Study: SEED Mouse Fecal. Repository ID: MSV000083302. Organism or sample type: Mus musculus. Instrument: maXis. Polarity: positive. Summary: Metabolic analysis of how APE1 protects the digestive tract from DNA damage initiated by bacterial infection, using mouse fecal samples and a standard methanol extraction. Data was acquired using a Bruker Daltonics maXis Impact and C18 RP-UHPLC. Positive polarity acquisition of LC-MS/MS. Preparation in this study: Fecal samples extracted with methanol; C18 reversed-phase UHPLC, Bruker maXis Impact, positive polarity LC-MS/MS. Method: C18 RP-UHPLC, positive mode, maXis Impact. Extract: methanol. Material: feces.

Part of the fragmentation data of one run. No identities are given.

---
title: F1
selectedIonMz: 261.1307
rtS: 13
mz_values: [84.9600, 98.9775, 108.9625, 116.9879, 123.0803, 125.9417, 126.9732, 138.9724, 144.9824, 154.9662, 160.9610, 162.9945, 172.9785, 181.0039, 182.9619, 190.9876, 200.9395, 200.9735, 201.9697, 202.9715, 218.9518, 218.9829]
intensity_values: [13, 5, 29, 14, 7, 5, 15, 55, 32, 44, 5, 27, 31, 6, 100, 74, 6, 84, 6, 5, 6, 100]

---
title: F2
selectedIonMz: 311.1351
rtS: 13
mz_values: [84.0805, 84.9596, 128.0707, 130.0862, 182.9617, 184.9614, 190.9889, 198.9387, 200.9737, 216.9508, 218.9827, 220.9807, 222.9438, 223.9421, 224.9409, 225.1236, 234.9605, 240.9535, 241.9538, 242.9501, 258.9628, 273.1443]
intensity_values: [73, 85, 53, 47, 88, 35, 31, 100, 75, 81, 95, 32, 46, 42, 35, 93, 66, 64, 32, 30, 35, 30]

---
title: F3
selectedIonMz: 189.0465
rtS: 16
mz_values: [72.0809, 83.0090, 84.0089, 84.0806, 85.0243, 100.0351, 100.0756, 101.0193, 102.0200, 103.0172, 111.0152, 119.0296, 120.0308, 121.0281, 129.0141, 137.0403, 138.0414, 139.0385, 143.0397, 147.0246, 148.0242, 165.0348]
intensity_values: [4, 46, 5, 9, 13, 5, 7, 100, 10, 13, 16, 63, 8, 9, 31, 29, 4, 6, 5, 28, 4, 8]

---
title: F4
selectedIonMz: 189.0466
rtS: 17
mz_values: [70.0658, 72.0808, 83.0092, 84.0807, 85.0069, 85.0249, 101.0192, 102.0206, 103.0176, 111.0143, 119.0301, 120.0312, 121.0270, 129.0141, 130.0147, 131.0113, 137.0400, 139.0393, 143.0394, 144.1115, 147.0243, 165.0355]
intensity_values: [4, 3, 41, 16, 4, 16, 100, 13, 12, 17, 60, 8, 6, 24, 4, 3, 27, 3, 4, 4, 19, 4]

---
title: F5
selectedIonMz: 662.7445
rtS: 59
mz_values: [126.0543, 128.0690, 138.0559, 141.0177, 144.0647, 166.0491, 186.0762, 196.0578, 197.0657, 204.0841, 205.0904, 214.0738, 222.0972, 226.0673, 273.1094, 274.1122, 291.1169, 292.1222, 436.1938, 437.2012, 622.0286, 639.2686]
intensity_values: [35, 7, 26, 12, 34, 8, 47, 8, 6, 59, 8, 12, 11, 10, 29, 6, 100, 18, 35, 7, 99, 7]

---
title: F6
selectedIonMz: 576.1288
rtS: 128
mz_values: [105.0335, 152.0557, 174.0221, 192.0328, 193.0391, 210.0421, 218.0123, 224.0343, 228.0564, 236.0231, 254.0335, 272.0454, 309.0912, 310.0950, 327.1017, 345.1094, 353.0807, 371.0854, 397.0690, 398.0732, 415.0819, 416.0848]
intensity_values: [15, 11, 39, 30, 12, 30, 83, 8, 18, 96, 100, 10, 16, 9, 44, 24, 20, 15, 90, 20, 74, 14]

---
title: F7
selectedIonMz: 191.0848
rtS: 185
mz_values: [91.0538, 103.0533, 105.0695, 107.0505, 117.0563, 118.0641, 119.0841, 128.0491, 129.0522, 130.0650, 131.0847, 132.0416, 133.0996, 135.0434, 135.0974, 144.0851, 146.0596, 147.0629, 149.1086, 150.1184, 161.1082, 174.0893]
intensity_values: [9, 3, 7, 5, 4, 14, 4, 100, 19, 4, 3, 4, 4, 8, 4, 3, 92, 10, 8, 3, 3, 3]

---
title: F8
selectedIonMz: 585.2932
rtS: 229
mz_values: [86.0962, 108.0440, 116.0702, 120.0799, 122.0599, 126.0554, 136.0761, 138.0554, 166.0497, 167.0527, 181.0972, 200.1387, 228.1336, 251.1389, 263.1382, 277.1556, 279.1330, 295.1653, 296.1691, 323.1600, 541.2666, 585.2923]
intensity_values: [3, 3, 6, 12, 7, 5, 3, 13, 100, 9, 8, 4, 3, 6, 6, 3, 3, 24, 4, 4, 8, 37]

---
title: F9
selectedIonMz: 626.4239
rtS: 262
mz_values: [86.0973, 137.0583, 216.1347, 227.1745, 229.1550, 263.1393, 298.2110, 327.1677, 393.9669, 466.2337, 467.2342, 476.9952, 477.9930, 478.9900, 540.0056, 541.0102, 559.0248, 608.4094, 622.0245, 623.0309, 624.0330, 626.4244]
intensity_values: [3, 3, 4, 3, 3, 2, 5, 2, 2, 4, 3, 3, 3, 3, 3, 13, 2, 2, 4, 100, 31, 8]

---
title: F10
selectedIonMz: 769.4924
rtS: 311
mz_values: [81.0693, 95.0863, 109.1012, 123.1157, 137.1318, 151.1472, 177.0566, 195.1394, 209.1513, 223.1716, 279.0927, 279.2319, 280.2348, 301.2142, 353.2482, 355.2623, 371.2560, 373.2724, 379.1128, 405.1653, 406.1697, 767.3748]
intensity_values: [8, 10, 4, 8, 9, 6, 5, 4, 6, 4, 12, 100, 25, 5, 15, 11, 12, 9, 4, 7, 8, 4]

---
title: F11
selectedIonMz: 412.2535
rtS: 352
mz_values: [99.0822, 101.0591, 105.0679, 107.0829, 119.0854, 133.0997, 135.0804, 135.1167, 136.0636, 139.1100, 145.1001, 147.1166, 149.0969, 159.1161, 161.1320, 201.1620, 209.0763, 221.1588, 241.1919, 253.1990, 356.2657, 412.2520]
intensity_values: [37, 41, 52, 61, 70, 37, 47, 45, 40, 38, 45, 51, 52, 83, 73, 45, 59, 36, 35, 41, 54, 100]

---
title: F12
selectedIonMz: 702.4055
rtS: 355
mz_values: [123.0434, 137.0552, 158.1178, 181.0831, 197.0780, 229.1531, 255.1191, 267.1183, 271.1158, 287.1725, 299.1418, 315.1705, 325.1622, 333.1797, 334.1822, 335.1862, 446.2638, 474.2611, 475.2637, 587.3418, 699.3479, 699.3992]
intensity_values: [7, 6, 4, 4, 5, 5, 5, 5, 3, 12, 3, 4, 3, 100, 22, 3, 3, 9, 5, 6, 3, 3]

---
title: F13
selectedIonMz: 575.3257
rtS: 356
mz_values: [116.0703, 124.1113, 158.0952, 162.0550, 172.1143, 206.0990, 208.0598, 229.1530, 271.1801, 272.1835, 273.1871, 299.1748, 300.1776, 319.1829, 320.1862, 347.1785, 355.2624, 412.2581, 413.2639]
intensity_values: [6, 5, 7, 6, 9, 8, 3, 9, 100, 18, 3, 42, 8, 20, 6, 7, 4, 12, 3]

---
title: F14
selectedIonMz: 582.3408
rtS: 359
mz_values: [128.0482, 146.0594, 147.0625, 162.0544, 163.0577, 174.0545, 175.0572, 190.0483, 192.0642, 193.0679, 208.0605, 337.2515, 355.2640, 579.3553]
intensity_values: [3, 100, 12, 22, 3, 54, 6, 10, 65, 8, 10, 3, 8, 3]

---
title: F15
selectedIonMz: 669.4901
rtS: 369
mz_values: [109.1005, 123.0414, 123.0802, 137.0573, 137.0980, 139.0724, 153.0914, 181.0858, 195.0971, 197.0791, 209.0789, 223.0928, 237.1121, 251.1251, 293.2070, 329.1596, 349.1952, 357.1549, 667.3552, 667.4163, 667.4691, 669.4902]
intensity_values: [7, 8, 5, 6, 4, 4, 5, 4, 6, 5, 5, 3, 8, 4, 4, 4, 4, 4, 6, 4, 4, 100]

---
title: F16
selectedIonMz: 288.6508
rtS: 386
mz_values: [81.0686, 97.0637, 107.0869, 109.1008, 113.0607, 123.0801, 133.0977, 184.0739, 188.9235, 191.0682, 196.9267, 206.9257, 214.9361, 218.0551, 219.0612, 233.0798, 234.0818, 237.9904, 240.0946, 252.9558, 256.0024, 256.9994]
intensity_values: [8, 5, 6, 5, 5, 11, 5, 10, 4, 9, 11, 5, 6, 11, 5, 100, 19, 17, 5, 11, 20, 5]

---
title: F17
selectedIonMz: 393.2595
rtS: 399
mz_values: [81.0699, 93.0690, 95.0845, 107.0834, 121.1001, 123.0411, 123.0778, 123.1131, 137.0965, 147.1154, 149.0590, 151.0741, 163.0744, 184.0714, 191.1051, 193.0809, 293.1764, 333.1637, 335.1838, 391.2056, 391.2661, 393.2584]
intensity_values: [8, 6, 11, 9, 16, 14, 11, 9, 6, 8, 7, 10, 11, 7, 8, 5, 7, 8, 8, 6, 5, 100]

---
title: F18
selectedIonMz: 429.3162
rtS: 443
mz_values: [81.0691, 109.0987, 111.0792, 121.0984, 123.1139, 131.0843, 135.0796, 137.0938, 137.1299, 149.0930, 163.0741, 163.1106, 165.0896, 166.0943, 179.1044, 183.0601, 187.1091, 205.1199, 209.0758, 237.1083, 255.1169, 429.3165]
intensity_values: [1, 2, 2, 2, 2, 1, 2, 4, 2, 1, 2, 1, 67, 5, 1, 1, 2, 4, 2, 2, 1, 100]

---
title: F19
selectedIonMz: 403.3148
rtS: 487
mz_values: [95.0843, 97.0628, 109.0981, 113.0582, 121.0991, 123.0396, 123.0808, 135.1177, 137.0553, 138.0628, 139.0754, 155.1034, 161.1300, 179.1012, 181.0836, 197.0752, 203.0688, 219.0998, 256.1200, 312.2948, 401.2978, 403.3140]
intensity_values: [7, 7, 5, 6, 11, 18, 10, 9, 8, 5, 9, 5, 5, 5, 10, 16, 15, 6, 7, 6, 7, 100]

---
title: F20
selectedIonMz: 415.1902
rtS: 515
mz_values: [97.0647, 109.0990, 119.0854, 123.0384, 123.0790, 137.0584, 151.0738, 152.0768, 165.0894, 173.0912, 177.0893, 183.0605, 191.1049, 193.0806, 197.0787, 205.1185, 209.0757, 255.1150, 267.1141, 283.1135, 413.2907, 415.1891]
intensity_values: [4, 8, 4, 11, 10, 4, 100, 6, 8, 4, 13, 8, 27, 4, 6, 8, 13, 10, 4, 7, 4, 5]

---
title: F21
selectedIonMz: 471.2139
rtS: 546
mz_values: [97.0632, 113.0576, 121.0602, 123.0398, 123.0775, 137.0584, 179.0650, 179.0997, 181.0806, 195.0973, 197.0752, 207.0962, 209.0754, 211.0902, 223.0921, 237.1054, 251.1286, 263.1238, 267.1143, 281.1262, 417.3675, 471.2163]
intensity_values: [25, 21, 23, 88, 33, 23, 28, 24, 74, 29, 49, 22, 100, 22, 23, 31, 23, 26, 49, 23, 23, 30]

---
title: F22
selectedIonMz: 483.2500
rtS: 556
mz_values: [109.0999, 121.0622, 123.0393, 123.0790, 123.1152, 137.0550, 163.0725, 179.0661, 179.1028, 181.0841, 183.0627, 193.0820, 195.0967, 197.0768, 209.0752, 221.1138, 223.0910, 235.1254, 237.1057, 295.1509, 481.2331, 483.2495]
intensity_values: [30, 22, 100, 24, 29, 33, 25, 37, 41, 59, 22, 36, 44, 32, 37, 35, 43, 49, 51, 22, 44, 31]

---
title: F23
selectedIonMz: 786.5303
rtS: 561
mz_values: [89.0583, 115.0732, 117.0896, 123.0404, 123.0785, 133.0832, 137.0549, 175.1297, 181.0821, 186.1212, 195.0983, 197.0752, 237.1042, 331.2073, 389.2480, 447.2865, 505.3297, 563.3716, 621.4108, 679.4532, 737.4927, 786.5297]
intensity_values: [2, 2, 4, 3, 2, 2, 2, 3, 2, 2, 3, 2, 2, 2, 4, 3, 4, 4, 3, 2, 3, 100]

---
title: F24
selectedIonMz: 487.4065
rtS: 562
mz_values: [109.0990, 121.0984, 123.0403, 123.0784, 137.0543, 165.0880, 177.0852, 181.0811, 195.0955, 197.0744, 209.0764, 221.1098, 223.0913, 235.1292, 237.1101, 255.1182, 267.1188, 269.1319, 283.1113, 295.1465, 485.3923, 487.4049]
intensity_values: [5, 4, 19, 11, 5, 4, 3, 7, 4, 7, 12, 3, 8, 4, 3, 8, 4, 3, 4, 3, 14, 100]

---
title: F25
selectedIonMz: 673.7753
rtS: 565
mz_values: [117.0885, 123.0403, 133.0824, 137.0544, 165.0512, 181.0809, 183.0605, 195.0963, 197.0758, 209.0762, 211.0899, 223.0940, 237.1072, 311.1424, 325.1554, 329.1528, 369.1854, 385.1785, 505.3158, 563.3630, 671.4911, 673.7697]
intensity_values: [6, 19, 6, 7, 6, 12, 7, 11, 11, 10, 6, 8, 7, 7, 6, 14, 10, 6, 6, 6, 9, 100]

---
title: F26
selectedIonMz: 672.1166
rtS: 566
mz_values: [123.0385, 123.0770, 137.0542, 181.0798, 183.0589, 195.0967, 197.0747, 209.0743, 211.0904, 221.1108, 237.1065, 239.1214, 251.1205, 253.0999, 255.1176, 295.1477, 311.1410, 329.1514, 341.1509, 369.1847, 385.1768, 669.3359]
intensity_values: [100, 36, 56, 66, 42, 55, 54, 34, 39, 29, 69, 32, 31, 38, 53, 31, 32, 62, 32, 38, 30, 33]

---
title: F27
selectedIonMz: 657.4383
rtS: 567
mz_values: [115.0720, 123.0391, 123.0776, 137.0544, 179.0623, 179.1010, 181.0807, 193.0788, 195.0929, 197.0739, 209.0746, 223.0902, 237.1037, 253.1007, 255.1140, 267.1153, 311.1412, 329.1494, 341.1486, 353.1480, 563.3654, 621.4018]
intensity_values: [39, 100, 39, 37, 42, 46, 60, 55, 50, 60, 87, 38, 52, 39, 47, 42, 41, 73, 43, 37, 39, 45]

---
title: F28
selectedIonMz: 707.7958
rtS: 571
mz_values: [89.0594, 115.0740, 117.0898, 123.0402, 133.0859, 137.0560, 139.0714, 181.0814, 193.0816, 195.0974, 197.0762, 209.0765, 211.0902, 237.1077, 251.1219, 255.1174, 295.1497, 329.1513, 345.1478, 403.1882, 705.3497, 707.7943]
intensity_values: [4, 5, 6, 13, 5, 5, 5, 8, 4, 4, 11, 4, 5, 5, 5, 8, 5, 8, 4, 6, 4, 100]

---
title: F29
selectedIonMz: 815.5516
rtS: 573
mz_values: [89.0587, 117.0893, 123.0405, 133.0848, 137.0559, 157.1006, 175.1308, 177.1121, 181.0822, 184.0721, 195.0965, 233.1708, 387.1989, 389.2488, 447.2913, 505.3296, 563.3668, 621.4134, 679.4499, 737.4939, 795.5366, 815.5530]
intensity_values: [2, 4, 3, 2, 3, 2, 3, 2, 2, 3, 2, 2, 2, 2, 4, 3, 4, 3, 2, 4, 3, 100]

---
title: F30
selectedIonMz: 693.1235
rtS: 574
mz_values: [117.0898, 123.0402, 137.0560, 177.1110, 181.0818, 183.0601, 193.0816, 195.0977, 197.0763, 209.0771, 211.0926, 237.1061, 255.1179, 307.1478, 323.1437, 329.1553, 385.1802, 447.2879, 505.3297, 563.3648, 691.4649, 693.1198]
intensity_values: [5, 8, 4, 4, 5, 3, 4, 6, 4, 5, 4, 4, 7, 4, 4, 6, 4, 4, 4, 4, 4, 100]

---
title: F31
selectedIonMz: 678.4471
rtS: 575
mz_values: [117.0904, 123.0406, 133.0842, 137.0562, 177.1108, 179.0647, 181.0820, 183.0603, 197.0748, 209.0770, 211.0931, 237.1040, 251.1241, 255.1159, 271.1111, 329.1535, 447.2911, 483.2945, 505.3314, 675.5107, 675.6743, 678.4442]
intensity_values: [4, 8, 4, 4, 3, 4, 6, 3, 6, 4, 3, 3, 3, 5, 3, 6, 5, 3, 3, 3, 3, 100]

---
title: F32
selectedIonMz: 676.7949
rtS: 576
mz_values: [115.0745, 117.0902, 123.0399, 133.0849, 137.0563, 175.1324, 179.1008, 181.0817, 193.0808, 195.0967, 197.0747, 209.0760, 211.0920, 237.1071, 255.1151, 267.1164, 295.1472, 313.1582, 329.1548, 369.1808, 505.3335, 673.5102]
intensity_values: [32, 56, 100, 58, 57, 30, 31, 39, 32, 50, 61, 64, 54, 36, 58, 38, 35, 30, 84, 32, 32, 32]

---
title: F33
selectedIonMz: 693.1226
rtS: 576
mz_values: [117.0889, 123.0396, 137.0550, 179.0640, 181.0799, 197.0760, 221.1134, 237.1080, 251.1212, 255.1181, 295.1471, 329.1558, 351.1716, 385.1808, 387.1974, 389.2444, 447.2824, 505.3281, 679.4592, 691.3784, 691.5107, 693.1185]
intensity_values: [5, 11, 6, 4, 5, 7, 5, 7, 5, 7, 4, 9, 4, 8, 5, 5, 6, 6, 6, 5, 4, 100]

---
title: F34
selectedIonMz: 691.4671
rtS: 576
mz_values: [117.0901, 123.0403, 123.0785, 137.0556, 181.0811, 195.0996, 197.0775, 209.0766, 211.0919, 255.1154, 329.1546, 341.1567, 349.1813, 385.1797, 387.1990, 447.2793, 505.3241, 563.3653, 687.7776, 688.1094, 688.4479, 689.5156]
intensity_values: [33, 100, 34, 56, 75, 42, 71, 52, 35, 83, 93, 32, 36, 65, 50, 35, 43, 35, 42, 51, 36, 35]

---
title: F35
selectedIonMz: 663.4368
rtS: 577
mz_values: [99.0786, 117.0897, 123.0397, 123.0801, 133.0849, 137.0554, 175.1314, 181.0817, 195.0971, 197.0766, 209.0779, 237.1042, 255.1163, 329.1548, 389.2480, 447.2876, 505.3336, 563.3740, 621.4055, 661.3365, 661.5182, 663.4330]
intensity_values: [3, 7, 8, 3, 3, 4, 3, 5, 3, 5, 3, 3, 5, 7, 3, 5, 4, 4, 4, 3, 4, 100]

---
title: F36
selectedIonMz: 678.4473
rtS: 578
mz_values: [117.0900, 123.0399, 123.0790, 133.0850, 137.0548, 153.0514, 169.0820, 181.0838, 193.0808, 195.0971, 197.0755, 209.0753, 237.1060, 255.1178, 329.1538, 425.2588, 447.2888, 505.3302, 563.3668, 621.4065, 675.5254, 678.4434]
intensity_values: [5, 8, 4, 4, 9, 4, 4, 6, 7, 4, 9, 7, 5, 7, 11, 4, 5, 6, 6, 4, 6, 100]

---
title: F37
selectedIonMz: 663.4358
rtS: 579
mz_values: [117.0895, 123.0395, 123.0777, 137.0559, 175.1311, 181.0803, 195.0974, 197.0760, 209.0748, 223.0925, 237.1081, 255.1171, 329.1547, 403.2439, 432.2674, 447.2862, 505.3238, 621.4066, 660.5114, 661.3301, 661.5237, 663.4340]
intensity_values: [6, 8, 5, 6, 4, 4, 8, 7, 6, 4, 6, 4, 5, 3, 3, 6, 4, 6, 4, 3, 5, 100]

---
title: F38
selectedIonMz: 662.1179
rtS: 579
mz_values: [115.0740, 117.0892, 123.0395, 123.0796, 137.0547, 181.0801, 195.0981, 197.0762, 209.0739, 237.1092, 255.1166, 283.1096, 313.1950, 325.1565, 329.1532, 341.1533, 357.1460, 447.2834, 551.3253, 563.3728, 658.7595, 659.5145]
intensity_values: [31, 44, 100, 32, 47, 55, 37, 83, 47, 33, 58, 30, 31, 33, 38, 32, 36, 51, 51, 40, 51, 67]

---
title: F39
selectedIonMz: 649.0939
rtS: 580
mz_values: [117.0890, 123.0406, 123.0784, 123.1143, 137.0543, 181.0809, 183.0609, 193.0798, 195.0959, 197.0774, 209.0766, 211.0889, 223.0931, 237.1062, 255.1174, 313.1580, 329.1542, 341.1525, 389.2481, 447.2925, 647.4603, 649.0926]
intensity_values: [5, 11, 4, 4, 5, 7, 4, 4, 3, 9, 4, 4, 4, 4, 8, 4, 8, 4, 4, 4, 5, 100]

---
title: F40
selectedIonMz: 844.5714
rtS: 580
mz_values: [99.0795, 117.0889, 123.0402, 133.0836, 157.1013, 157.1174, 175.1306, 184.0709, 186.1216, 215.1404, 233.1732, 389.2466, 447.2854, 505.3281, 506.3298, 563.3683, 621.4116, 679.4518, 737.4929, 795.5357, 796.5403, 844.5715]
intensity_values: [2, 3, 1, 1, 2, 2, 3, 2, 2, 1, 2, 3, 3, 4, 1, 4, 4, 3, 3, 2, 1, 100]

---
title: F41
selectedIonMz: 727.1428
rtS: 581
mz_values: [89.0583, 99.0794, 123.0405, 133.0834, 137.0544, 175.1287, 177.1095, 181.0817, 195.0978, 197.0753, 221.1142, 223.0935, 237.1045, 255.1142, 295.1459, 329.1544, 351.1761, 369.1837, 381.1874, 385.1786, 725.3705, 727.1403]
intensity_values: [3, 4, 6, 5, 5, 3, 3, 4, 4, 5, 4, 3, 5, 4, 3, 3, 3, 4, 3, 3, 4, 100]

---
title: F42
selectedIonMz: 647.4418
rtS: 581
mz_values: [117.0892, 123.0400, 123.0788, 137.0542, 181.0801, 193.0813, 197.0752, 237.1055, 255.1152, 267.1164, 329.1513, 341.1552, 343.1662, 389.2427, 410.2501, 439.2703, 447.2810, 621.4087, 644.4171, 644.5219, 645.5250, 647.4460]
intensity_values: [64, 92, 50, 86, 80, 39, 77, 35, 52, 48, 100, 35, 44, 39, 49, 36, 40, 41, 35, 44, 63, 52]

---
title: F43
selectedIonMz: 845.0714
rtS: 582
mz_values: [117.0893, 123.0389, 137.0558, 157.0992, 175.1304, 184.0704, 186.1226, 197.0752, 233.1708, 331.2039, 389.2451, 447.2873, 505.3273, 563.3712, 621.4068, 679.4525, 737.4932, 738.4916, 795.5325, 796.5367, 843.5564, 845.0707]
intensity_values: [3, 1, 1, 1, 3, 2, 2, 1, 2, 1, 3, 3, 4, 4, 5, 4, 3, 1, 3, 2, 3, 100]

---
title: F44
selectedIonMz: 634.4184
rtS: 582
mz_values: [123.0406, 137.0559, 175.1283, 181.0792, 183.0610, 193.0822, 195.0970, 197.0746, 209.0757, 211.0910, 237.1065, 255.1163, 313.1567, 329.1522, 389.2455, 446.2803, 505.3244, 631.4020, 631.4792, 631.5210, 631.6541, 634.4161]
intensity_values: [6, 4, 3, 8, 4, 3, 5, 5, 5, 3, 4, 7, 4, 9, 5, 3, 4, 3, 4, 4, 4, 100]

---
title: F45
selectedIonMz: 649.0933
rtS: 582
mz_values: [115.0714, 123.0388, 137.0545, 181.0811, 197.0754, 209.0751, 211.0908, 237.1071, 255.1189, 267.1161, 269.1297, 271.1101, 311.1412, 329.1508, 341.1539, 505.3284, 621.4144, 646.5107, 647.3186, 647.4422, 647.5057, 649.0914]
intensity_values: [5, 18, 12, 13, 13, 5, 7, 5, 9, 5, 5, 7, 7, 23, 6, 6, 7, 6, 8, 5, 6, 100]

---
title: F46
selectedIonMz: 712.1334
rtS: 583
mz_values: [117.0892, 123.0399, 137.0555, 157.1190, 175.1290, 181.0809, 193.0815, 195.0964, 197.0774, 209.0761, 211.0918, 223.0909, 237.1048, 255.1148, 267.1157, 295.1472, 329.1535, 353.1532, 369.1821, 385.1790, 407.2222, 712.1294]
intensity_values: [5, 8, 7, 3, 5, 6, 4, 3, 5, 3, 4, 5, 4, 4, 3, 3, 5, 3, 3, 4, 4, 100]

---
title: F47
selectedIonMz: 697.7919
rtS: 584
mz_values: [115.0726, 117.0885, 123.0390, 123.0797, 137.0555, 175.1296, 179.0664, 181.0806, 193.0799, 195.0968, 197.0751, 209.0741, 211.0919, 237.1064, 251.1238, 253.1008, 255.1167, 295.1465, 323.1414, 329.1555, 695.3370, 697.7884]
intensity_values: [3, 4, 10, 3, 5, 3, 5, 5, 4, 5, 6, 5, 4, 4, 3, 4, 7, 3, 3, 4, 4, 100]

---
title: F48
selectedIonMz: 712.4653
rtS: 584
mz_values: [117.0890, 123.0405, 133.0838, 137.0558, 181.0813, 195.0965, 197.0760, 209.0759, 211.0906, 223.0904, 233.1715, 237.1070, 255.1172, 267.1173, 329.1525, 389.2281, 447.2777, 505.3197, 563.3665, 679.4469, 697.4313, 712.4629]
intensity_values: [6, 11, 5, 4, 4, 5, 5, 3, 3, 3, 3, 4, 3, 3, 4, 3, 4, 3, 3, 3, 3, 100]

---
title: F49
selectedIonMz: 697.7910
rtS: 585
mz_values: [87.0426, 99.0778, 117.0885, 123.0393, 133.0836, 137.0554, 175.1296, 181.0791, 193.0792, 195.0981, 197.0771, 209.0747, 211.0912, 223.0912, 251.1219, 253.1027, 267.1150, 329.1520, 341.1526, 447.2838, 695.3331, 697.7877]
intensity_values: [3, 4, 3, 8, 5, 6, 4, 5, 3, 4, 5, 6, 4, 3, 3, 4, 4, 4, 3, 3, 4, 100]

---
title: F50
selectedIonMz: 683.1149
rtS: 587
mz_values: [117.0888, 123.0380, 137.0555, 157.1186, 175.1298, 181.0795, 193.0794, 195.0960, 197.0750, 209.0751, 237.1037, 251.1201, 255.1158, 325.1582, 329.1542, 447.2873, 505.3306, 563.3610, 621.4042, 679.4489, 681.3472, 683.1116]
intensity_values: [4, 7, 4, 3, 3, 3, 4, 3, 4, 3, 3, 3, 3, 3, 3, 3, 3, 3, 3, 3, 3, 100]

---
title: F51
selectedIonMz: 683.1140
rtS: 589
mz_values: [117.0885, 123.0403, 137.0555, 179.0654, 181.0804, 193.0793, 195.0967, 197.0741, 209.0732, 211.0909, 253.1016, 255.1163, 329.1523, 351.1716, 389.2457, 432.2665, 447.2883, 461.2816, 505.3265, 621.4099, 679.4435, 683.1107]
intensity_values: [4, 5, 3, 2, 4, 2, 3, 4, 3, 2, 3, 4, 4, 3, 4, 3, 2, 3, 2, 3, 3, 100]

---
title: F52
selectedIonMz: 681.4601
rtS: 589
mz_values: [99.0781, 115.0727, 117.0883, 123.0389, 123.0789, 137.0556, 175.1278, 179.0629, 181.0794, 186.1221, 193.0804, 195.0954, 197.0743, 255.1164, 267.1157, 377.2063, 389.2430, 432.2632, 447.2863, 678.0984, 678.4410, 679.4449]
intensity_values: [51, 43, 92, 100, 46, 55, 44, 45, 80, 43, 54, 47, 59, 94, 45, 53, 62, 43, 76, 52, 46, 47]

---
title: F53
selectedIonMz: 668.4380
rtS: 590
mz_values: [117.0879, 123.0390, 137.0549, 175.1308, 181.0798, 193.0795, 195.0960, 197.0741, 209.0742, 235.1264, 237.1058, 253.1004, 255.1179, 311.1421, 329.1521, 389.2387, 391.2220, 409.2567, 447.2863, 505.3251, 621.4093, 668.4347]
intensity_values: [5, 9, 4, 3, 4, 3, 4, 4, 4, 3, 4, 3, 3, 3, 4, 3, 3, 3, 6, 3, 3, 100]

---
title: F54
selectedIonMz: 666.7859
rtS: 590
mz_values: [115.0732, 117.0887, 123.0383, 137.0549, 175.1287, 193.0802, 195.0950, 197.0748, 209.0752, 237.1068, 251.1169, 255.1156, 267.1174, 311.1416, 329.1486, 341.1487, 389.2461, 447.2857, 497.3106, 505.3259, 563.3622, 621.4055]
intensity_values: [38, 36, 100, 33, 40, 37, 45, 48, 37, 50, 37, 36, 38, 35, 56, 37, 37, 47, 37, 58, 53, 37]

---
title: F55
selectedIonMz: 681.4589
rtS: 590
mz_values: [117.0879, 123.0381, 137.0542, 181.0803, 195.0953, 197.0742, 209.0750, 211.0908, 237.1044, 251.1198, 255.1144, 271.1119, 295.1443, 329.1528, 374.2230, 381.1826, 447.2840, 625.3576, 678.1014, 678.4357, 679.3183, 679.4449]
intensity_values: [41, 67, 68, 62, 59, 100, 34, 40, 39, 33, 46, 34, 38, 47, 36, 33, 50, 33, 69, 36, 34, 56]

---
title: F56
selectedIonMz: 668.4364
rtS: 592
mz_values: [123.0395, 137.0552, 179.0635, 181.0786, 193.0798, 195.0949, 197.0747, 209.0744, 223.0902, 237.1060, 253.1000, 255.1151, 295.1466, 323.1386, 329.1490, 389.2440, 409.2634, 410.2470, 447.2815, 563.3708, 665.3229, 668.4360]
intensity_values: [8, 5, 5, 5, 4, 4, 5, 4, 3, 4, 4, 7, 4, 3, 3, 4, 3, 4, 4, 4, 3, 100]

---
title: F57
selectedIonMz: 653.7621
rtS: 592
mz_values: [117.0876, 123.0393, 137.0547, 157.1192, 175.1283, 179.0647, 181.0796, 193.0793, 195.0955, 197.0747, 209.0738, 211.0882, 255.1147, 295.1446, 329.1509, 389.2404, 447.2841, 463.2809, 504.3158, 505.3215, 533.3331, 653.7591]
intensity_values: [5, 6, 4, 3, 4, 3, 4, 3, 4, 5, 5, 3, 3, 3, 4, 3, 3, 3, 3, 3, 3, 100]

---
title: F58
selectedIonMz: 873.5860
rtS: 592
mz_values: [117.0886, 157.0993, 157.1187, 175.1291, 186.1201, 233.1697, 331.2014, 389.2447, 447.2859, 505.3257, 563.3669, 564.3704, 621.4077, 622.4133, 679.4457, 680.4524, 737.4907, 738.4904, 795.5278, 796.5345, 853.5717, 873.5847]
intensity_values: [4, 2, 1, 4, 3, 1, 1, 3, 4, 4, 4, 1, 4, 1, 4, 2, 3, 1, 3, 1, 2, 100]

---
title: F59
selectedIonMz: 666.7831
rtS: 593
mz_values: [117.0897, 123.0394, 137.0533, 179.1002, 181.0800, 193.0814, 195.0942, 197.0737, 209.0735, 211.0916, 237.1033, 255.1166, 325.1530, 329.1501, 351.1685, 389.2436, 447.2790, 468.2864, 495.2589, 497.3074, 505.3317, 663.4286]
intensity_values: [34, 100, 50, 28, 63, 36, 53, 53, 45, 40, 56, 43, 34, 53, 36, 31, 31, 40, 36, 33, 34, 41]

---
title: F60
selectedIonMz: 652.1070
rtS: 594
mz_values: [123.0386, 123.0771, 137.0547, 181.0789, 193.0831, 197.0745, 209.0744, 211.0897, 221.1082, 237.1027, 239.1189, 251.1193, 255.1136, 267.1140, 271.1094, 277.1357, 329.1512, 369.1811, 389.2400, 405.2351, 447.2820, 563.3563]
intensity_values: [100, 42, 69, 75, 32, 49, 39, 50, 36, 60, 33, 34, 46, 32, 35, 32, 66, 32, 40, 31, 31, 62]
